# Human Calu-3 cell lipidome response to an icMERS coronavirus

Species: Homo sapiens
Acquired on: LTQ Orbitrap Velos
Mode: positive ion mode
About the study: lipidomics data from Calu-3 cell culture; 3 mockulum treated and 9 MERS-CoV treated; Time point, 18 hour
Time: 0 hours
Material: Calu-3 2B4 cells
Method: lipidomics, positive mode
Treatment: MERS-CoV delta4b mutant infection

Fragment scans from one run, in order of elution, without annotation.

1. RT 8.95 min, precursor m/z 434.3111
376.2593 100
434.3128 30
416.2885 26
350.2437 20
333.1422 18
351.1529 10
332.1598 7
98.9843 5
128.9526 5
249.1607 4
265.0452 4
363.2454 4
315.8364 4
376.2007 3
175.1800 3
304.6948 3

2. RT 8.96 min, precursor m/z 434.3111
416.5025 100
376.4050 93
417.3649 16
333.2836 11
375.2849 9
415.7077 8
350.2250 6
425.1003 6
374.2824 5
332.3252 5
388.2868 4
349.0735 4
351.2419 4
323.0593 4
399.4508 4
322.2397 3
402.4862 3
397.4822 3
279.2302 2
203.1680 2
398.4252 2
235.2297 2

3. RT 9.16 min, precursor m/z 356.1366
320.2130 100
338.3236 84
339.3409 37
297.1653 32
310.3299 23
272.0484 21
321.3761 16
334.7612 16
258.3115 14
285.2842 14
296.1362 13
299.1489 13
268.0379 12
312.2305 12
103.1197 11
277.0706 11
282.2220 11
208.1738 8
228.2645 8
170.1126 7
109.0988 7
180.2297 7

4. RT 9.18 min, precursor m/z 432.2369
415.3060 100
414.3732 34
321.0291 24
416.2934 23
323.0705 22
413.4193 11
387.2532 11
347.2261 9
330.3691 8
318.8817 8
320.0472 8
374.2443 6
348.3015 6
397.3837 6
325.2455 5
312.3388 5
402.3588 5
386.3829 5
417.5126 5
294.2006 5
329.2791 5
371.2786 5

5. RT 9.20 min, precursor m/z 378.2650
360.3399 100
294.2150 88
295.2993 54
303.3730 40
361.3227 36
304.3072 36
276.3363 24
293.1280 22
359.3563 21
319.3115 19
308.2596 16
356.0103 13
209.1858 12
265.1851 11
337.3606 11
342.3479 11
292.2240 11
336.1371 10
150.1650 10
274.2123 9
302.1537 9
343.2329 9

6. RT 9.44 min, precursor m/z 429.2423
412.2179 100
98.9840 13
341.0182 10
208.9535 7
359.0276 7
149.0450 2

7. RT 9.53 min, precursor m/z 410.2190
392.2737 100
336.1900 69
327.2002 62
393.3629 29
391.3827 22
357.3426 21
326.1842 18
375.3690 16
374.3500 16
243.0975 7
140.0159 6
328.2922 6
350.2263 5
335.3423 5
349.1938 4
337.0772 4
351.1240 4
363.2434 4
365.3565 3
325.1302 3
307.2879 3
339.3242 3

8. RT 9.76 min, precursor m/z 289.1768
271.2076 100
106.0846 62
261.3100 30
88.1076 26
149.0768 24
228.2293 23
243.2721 23
229.2143 21
107.0675 19
233.2421 19
227.2637 16
167.1261 14
247.3107 12
203.1994 11
231.1577 10
272.1483 9
171.1664 9
245.2032 7
138.9723 7
193.1047 7
177.1973 6
191.1851 6

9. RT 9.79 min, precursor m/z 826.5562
627.5995 100
725.5660 23
221.9150 17
641.7039 7
605.6349 5
728.7719 3
341.3721 3
739.6200 3

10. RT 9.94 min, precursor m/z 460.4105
348.3826 100
443.4385 39
321.3892 34
442.2888 19
140.1477 12
404.3664 10
358.3832 10
415.3034 10
402.3245 10
349.3364 8
343.2975 8
329.2782 5
428.1028 5
384.3435 5
376.2690 4
255.1559 4
444.3414 3
424.2661 3
359.3193 3
292.2310 3
342.3445 3
425.3351 3

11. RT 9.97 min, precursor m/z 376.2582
293.2022 100
358.2893 67
302.2225 63
209.0807 13
292.3528 13
291.2698 11
359.3196 10
357.3878 6
274.2197 6
275.2385 6
306.2609 5
318.2596 5
210.1924 3
317.2941 3
303.2736 2
293.9982 2
319.2839 2
259.1447 2
347.2537 2

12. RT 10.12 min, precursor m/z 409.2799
391.3328 100
374.4307 27
392.3820 26
349.2311 22
140.1312 17
363.4072 10
351.3019 9
307.2908 9
347.3613 8
350.3132 6
336.3371 6
195.1055 6
321.3758 5
287.2128 5
221.1536 4
309.2611 4
390.3539 4
293.1957 4
337.3027 4
331.7527 4
400.2339 3
231.1118 3

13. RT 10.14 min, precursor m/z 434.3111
350.2304 100
416.4075 75
376.3647 43
392.3029 41
332.0975 30
402.3753 27
323.1145 25
320.8296 22
425.3921 22
417.4569 20
333.2260 19
375.1602 15
389.3339 15
398.4692 14
390.2516 11
345.3679 11
351.1541 10
322.1839 9
391.1801 9
374.2570 8
271.1845 8
399.3520 7

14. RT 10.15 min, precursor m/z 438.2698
393.2574 100
438.2678 85
309.2000 68
375.2474 58
308.1961 24
210.1863 11
128.9536 11
392.2542 8
227.2123 5
291.1915 5
304.1660 5
388.2237 5
276.1698 5
406.2350 5
92.0397 4

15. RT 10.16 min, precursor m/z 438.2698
421.2938 100
393.3073 29
392.2946 5
406.3632 4

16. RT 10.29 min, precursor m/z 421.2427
376.2593 100
291.1941 89
375.2516 32
235.1187 8
236.1271 6
128.9532 5
253.1296 5
337.1880 5
173.0774 4
320.1853 3
365.1640 3
263.1129 2
332.1788 2

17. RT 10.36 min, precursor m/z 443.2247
425.2072 100
426.1794 63
396.3688 36
323.2418 26
397.4374 21
253.2148 19
370.2808 19
371.8580 19
385.2978 19
255.1648 16
197.1269 16
415.3914 16
399.2802 14
297.2463 12
156.8742 11
383.2583 11
368.4124 10
382.4144 10
351.3433 9
340.3420 9
418.1173 9
387.2699 9

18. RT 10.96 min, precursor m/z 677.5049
538.3916 100
565.5050 44
474.4641 20
572.5866 19
645.6554 17
643.5771 16
630.5552 12
426.3066 7
564.4477 5
556.5438 5
531.4880 5
362.2414 4
417.2953 4
140.0125 3
602.6233 3
659.5129 3
433.3691 3
434.4449 2
533.4980 2
516.4993 2
445.3044 2
614.7926 2

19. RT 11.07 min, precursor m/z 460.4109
460.4118 100
140.1434 26
348.2871 23
321.2758 13
347.2912 5
128.9535 2
404.2076 2
209.1503 1
235.1675 1
359.7341 1
100.1112 1
345.4228 1

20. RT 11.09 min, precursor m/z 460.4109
348.2766 100
321.2878 30
443.3320 24
442.4866 18
140.1542 14
404.2972 13
349.3285 8
402.3600 8
425.3110 5
403.3552 4
209.1424 4
400.3005 4
375.1537 3
347.4038 3
372.3662 3
362.2669 3
451.7127 2

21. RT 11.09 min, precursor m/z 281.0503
281.0515 100
123.1167 2
263.2365 2
265.0195 1
263.1998 1
245.2266 1
109.1010 1
137.0957 1
123.0810 1
252.1275 1
121.1010 1
139.1121 1
193.1208 1
95.0858 1
205.1963 1
133.1012 1

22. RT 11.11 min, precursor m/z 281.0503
263.2510 100
245.2393 40
123.0461 16
221.2108 11
262.3086 10
223.1184 10
235.2464 9
207.2210 8
239.2388 8
165.1348 6
149.1009 6
193.2259 5
167.1547 5
137.1395 5
237.2328 4
151.0976 4
197.1930 4
225.2259 4
155.1412 3
142.9482 3
111.1004 3
224.2388 3

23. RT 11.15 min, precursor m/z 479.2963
461.4265 100
392.2981 73
367.2567 28
460.7334 23
421.3297 19
462.4106 16
391.3030 13
443.4006 13
403.2123 9
405.1197 8
377.8390 8
434.3506 8
437.0840 7
300.9974 7
325.1218 7
407.3968 7
335.3565 7
279.2348 7
470.7044 7
436.1294 6
451.4448 6
376.2722 6

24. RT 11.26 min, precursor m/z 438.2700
422.2757 100
421.3402 88
394.4254 26
381.2554 21
383.0673 21
403.4147 20
379.1665 20
295.2396 15
427.9130 11
337.2703 11
249.1891 10
285.2597 10
397.2411 9
350.3890 9
420.7007 9
408.7308 9
380.3348 8
393.2682 8
321.3220 8
396.2346 7
339.3649 6
363.2035 6

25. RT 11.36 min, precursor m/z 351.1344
333.3111 100
293.2950 21
138.1601 18
315.3022 17
185.1787 11
195.1542 11
291.3477 10
229.1137 9
309.2475 8
307.1939 6
135.1451 6
266.2459 5
97.0349 5
179.1359 4
332.3832 4
208.9265 4
237.2355 4
193.1974 4
111.0188 4
343.3669 4
153.1824 4
197.1656 4

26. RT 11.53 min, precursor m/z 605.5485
265.1753 100
605.5461 70
321.3995 22
267.2583 16
587.3349 13
588.3994 12
531.6061 12
247.3107 11
549.4012 8
547.4349 8
165.0798 8
167.0498 7
521.0150 7
519.5444 6
135.0402 6
545.4603 6
137.1202 5
249.2877 5
532.4452 5
153.0657 4
493.4214 4
341.2652 4

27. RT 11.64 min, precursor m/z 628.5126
516.4271 100
489.4320 31
517.4254 13
515.4454 8
139.9642 7
490.5071 5
611.2767 5
474.4217 5
377.3111 3
341.3116 2

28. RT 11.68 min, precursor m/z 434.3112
417.3774 100
376.3239 81
416.3887 81
322.9949 68
321.1620 28
398.1561 23
374.2737 22
378.2741 17
390.2577 16
399.4322 15
187.1024 13
335.2951 12
349.0475 12
375.2923 11
332.3945 11
333.1712 10
391.3187 10
345.3171 10
409.2672 9
141.0835 9
350.2836 9
236.1400 9

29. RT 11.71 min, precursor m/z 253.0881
235.1747 100
221.0993 28
217.2195 26
195.0918 22
193.1498 19
207.1411 17
211.0092 16
197.1445 14
196.1209 13
123.0828 7
236.2404 7
151.1670 6
141.1064 5
59.0807 4
225.1545 4
135.1541 4
111.0683 4
97.1167 4
81.0648 3
127.0575 3
191.2444 3
174.9387 3

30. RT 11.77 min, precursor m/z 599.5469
487.4700 100
460.4611 67
486.4767 12
488.4584 7
348.3330 7
461.5502 5
140.0916 5
581.4238 3
374.4138 2
582.5418 2

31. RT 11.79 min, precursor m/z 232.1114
232.1120 100
175.1116 3
189.1274 2
161.0959 1
176.1149 1
203.1427 1
174.1275 1
147.0809 1

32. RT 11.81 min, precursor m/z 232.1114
175.1674 100
214.2178 53
172.1384 52
215.0561 37
190.1596 24
174.2115 24
121.0469 23
135.0589 19
149.0529 15
172.9532 15
147.0545 13
213.1287 10
109.9872 10
96.0421 9
189.2244 9
176.0421 8
150.1304 7
134.1437 5
138.9556 4
203.1488 4
109.0806 4
136.0903 3

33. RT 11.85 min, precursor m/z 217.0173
173.0014 100
157.0018 97
155.0372 54
199.0848 51
188.9293 43
95.0898 35
175.9832 31
135.0123 22
174.9840 22
158.0011 21
147.0909 18
161.0150 14
111.0838 11
118.9455 9
174.1560 8
132.9595 7
198.0924 6
115.0481 6
171.1189 5
121.0990 5
163.1627 4
181.1885 3

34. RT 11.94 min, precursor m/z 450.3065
392.1694 100
432.3297 36
433.3506 20
365.1714 11
348.2469 8
390.1979 8
407.9511 7
366.3130 6
431.4755 6
415.2912 6
337.2597 5
251.1118 4
318.1267 4
376.1486 4
406.2039 3
441.4770 3
393.8911 3
315.3776 3
378.2836 3
434.7707 3
291.2782 3
395.2745 3

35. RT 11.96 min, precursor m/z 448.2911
390.2587 100
364.2551 23
431.8477 13
430.4260 11
392.3713 5
290.1060 4
346.3227 3
142.1361 3
308.2609 3
289.2116 2
388.2745 2
385.2893 2

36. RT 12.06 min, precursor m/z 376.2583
293.2476 100
292.2542 94
358.3015 84
302.2604 45
359.3053 14
306.3203 14
294.2798 13
209.2075 11
357.4201 9
332.8423 7
275.2213 5
262.3069 5
291.0045 5
319.1114 4
192.1621 4
255.2155 4
220.1514 4
248.1697 3
360.1159 3
155.1060 3
317.2750 3
299.1142 3

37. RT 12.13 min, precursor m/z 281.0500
281.0510 100
265.0193 1
221.1533 1
123.1167 1
263.1998 1
263.2369 1
245.2257 1
109.1009 1

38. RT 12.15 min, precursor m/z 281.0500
263.2404 100
245.2481 44
123.0767 10
221.1586 9
223.1716 9
262.2589 8
205.1827 7
225.2202 6
235.1557 6
149.1379 5
246.3064 5
97.1264 5
253.1473 5
224.2638 4
195.2088 4
207.1443 4
135.1220 4
151.0797 4
167.1535 4
121.0947 4
249.2705 3
179.1488 3

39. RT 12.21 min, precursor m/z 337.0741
319.3790 100
291.1735 15
277.2272 10
279.2541 10
301.3237 9
320.3832 8
263.2105 8
235.1263 8
191.1940 8
249.3043 8
259.2223 8
179.1626 7
187.1328 7
281.2375 6
292.1729 5
123.0909 5
183.1459 5
177.1179 5
163.1055 4
181.2036 4
283.3182 4
309.3652 4

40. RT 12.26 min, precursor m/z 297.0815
280.9489 100
279.1873 84
261.1400 11
255.1551 5
251.2403 5
134.9912 4
233.2642 4
269.2383 4
223.1878 4
219.1968 4
237.2249 4
243.1686 3
183.0873 3
126.9962 3
193.1758 2
278.2993 2
112.9782 2
195.1237 2
239.0664 2
149.0304 2
140.0081 2
181.0176 2

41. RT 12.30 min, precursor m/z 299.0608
198.9693 100
177.0276 99
134.9711 92
281.1677 74
283.0121 47
225.1011 33
239.1413 31
197.1541 27
215.0940 26
243.1934 21
271.1881 21
183.1545 18
149.0861 15
280.1970 14
257.1162 13
211.1417 10
138.9691 9
167.0523 9
289.8853 8
256.2258 8
155.0260 7
227.1576 7

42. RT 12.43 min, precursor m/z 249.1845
231.1597 100
193.1396 71
165.1403 18
179.1158 17
176.1148 17
135.1486 17
203.1635 16
175.1040 14
191.1854 14
160.9843 14
207.1827 11
149.1311 11
189.1552 10
127.0515 8
221.2583 7
137.0979 6
178.1330 6
109.0790 5
151.1018 5
213.1483 4
177.2080 4
133.0214 3

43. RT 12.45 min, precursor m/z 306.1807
223.1092 100
288.3019 48
222.1626 45
289.2329 21
250.1331 17
264.3105 14
246.1579 13
278.1332 12
221.1659 11
219.2774 11
204.2304 9
149.1700 8
183.2194 8
111.0795 8
176.0319 7
260.2416 7
210.2232 7
139.0589 7
174.1316 6
247.2028 6
217.1441 6
140.1754 6

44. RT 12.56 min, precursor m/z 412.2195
356.1967 100
355.1925 35
369.2608 15
313.2022 9
395.3231 7
394.3253 5
357.2579 4

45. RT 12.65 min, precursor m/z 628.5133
516.4259 100
489.4006 28
515.3672 12
517.4457 11
474.3943 6
527.4231 5
611.5614 4
139.9423 4
490.4276 4
377.3229 4
341.2593 3

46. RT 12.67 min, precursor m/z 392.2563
308.1865 100
307.1844 63
306.1809 18
374.2432 9
309.1724 3
357.9962 2

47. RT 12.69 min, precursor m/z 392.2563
374.2768 100
308.1754 39
307.1730 37
306.1784 11
290.1719 9
309.1527 3
289.1711 3
170.1007 2

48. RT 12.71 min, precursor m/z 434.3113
376.2638 100
417.3743 52
416.2780 49
321.1297 19
322.9596 16
392.2386 12
340.6621 11
377.3303 11
292.1821 10
388.2337 10
140.0665 10
374.9394 9
333.2698 9
317.3134 9
389.1936 8
350.1732 8
332.0672 8
306.1515 7
171.1281 7
399.2393 7
348.9607 7
307.2117 7

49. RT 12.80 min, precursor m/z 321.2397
303.2324 100
235.1642 33
263.2548 20
285.2624 15
275.3056 12
261.1965 7
149.1224 7
279.2547 7
177.1168 7
265.3083 6
195.1553 6
109.0404 6
123.1095 5
304.1958 5
151.1221 5
165.0854 5
245.2972 5
233.2611 4
137.0559 4
215.1525 4
171.1821 4
277.1090 4

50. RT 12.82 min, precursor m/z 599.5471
487.4331 100
460.4652 66
486.5104 18
461.5143 10
488.5462 10
140.1033 6
581.4501 5
348.3904 5
339.3990 4
582.3836 4
590.8632 3
541.3179 2
563.4451 2

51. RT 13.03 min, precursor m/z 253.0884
235.2416 100
217.0966 28
195.0310 27
210.9946 26
192.9949 22
236.1353 15
196.1945 13
123.1425 11
109.1179 10
151.1137 9
168.9792 8
59.0437 8
179.1344 8
137.0958 7
111.1364 7
95.1012 6
197.1290 6
234.2281 5
149.1089 5
183.1191 5
165.1648 5
189.2169 4

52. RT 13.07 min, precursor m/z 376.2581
358.1234 100
293.2010 83
302.2660 32
359.4168 22
292.1806 13
334.3487 11
316.2026 11
209.1125 10
367.6953 10
303.2541 10
341.1681 8
294.1991 6
301.1931 5
291.0451 5
149.0480 5
255.2817 5
366.8563 4
275.2938 4
306.2390 4
195.1319 4
348.4038 4
192.1562 3

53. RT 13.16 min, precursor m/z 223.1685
205.1124 100
204.1455 34
177.0340 32
206.9414 19
123.1003 12
147.0746 11
149.0884 11
95.1077 8
164.9302 8
182.0878 7
195.1464 7
179.0064 7
167.1286 6
151.1266 6
109.0676 6
140.0956 5
209.1010 5
81.0762 5
148.0736 5
127.1521 5
129.0290 4
161.0596 4

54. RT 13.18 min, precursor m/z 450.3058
392.2628 100
391.2990 22
432.4248 21
433.3490 9
415.2800 8
314.3398 8
365.1354 7
414.3226 6
393.4341 6
405.4457 4
358.1977 4
422.3708 3
184.0893 3
311.1284 3
327.2296 2
336.3909 2
376.4107 2
351.3266 2
394.3016 2
287.2355 2
313.2548 2
301.3180 2

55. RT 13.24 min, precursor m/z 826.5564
627.5724 100
725.6108 21
221.9842 14
728.6752 5
605.6419 5
641.6880 4
619.6888 3

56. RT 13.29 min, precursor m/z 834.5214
747.4898 100
463.2192 47
465.2347 23
142.9478 10
124.9373 8
207.9978 6
645.5429 2

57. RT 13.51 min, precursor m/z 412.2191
355.1501 100
356.1581 80
412.2204 77
313.1524 21
369.2146 4
257.0896 4
328.1633 2

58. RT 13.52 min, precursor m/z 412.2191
356.1589 100
355.1595 36
369.2164 15
313.1305 10
394.2634 2
395.2621 2

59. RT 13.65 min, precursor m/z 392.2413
307.1843 100
392.2445 89
308.1869 53
306.1808 30
374.2424 3
363.2454 2

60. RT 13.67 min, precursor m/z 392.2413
307.2458 100
308.1942 41
306.2584 28
374.2914 20
363.3071 5
289.2220 5
309.1711 3
290.2056 3
224.0956 3
223.0883 3
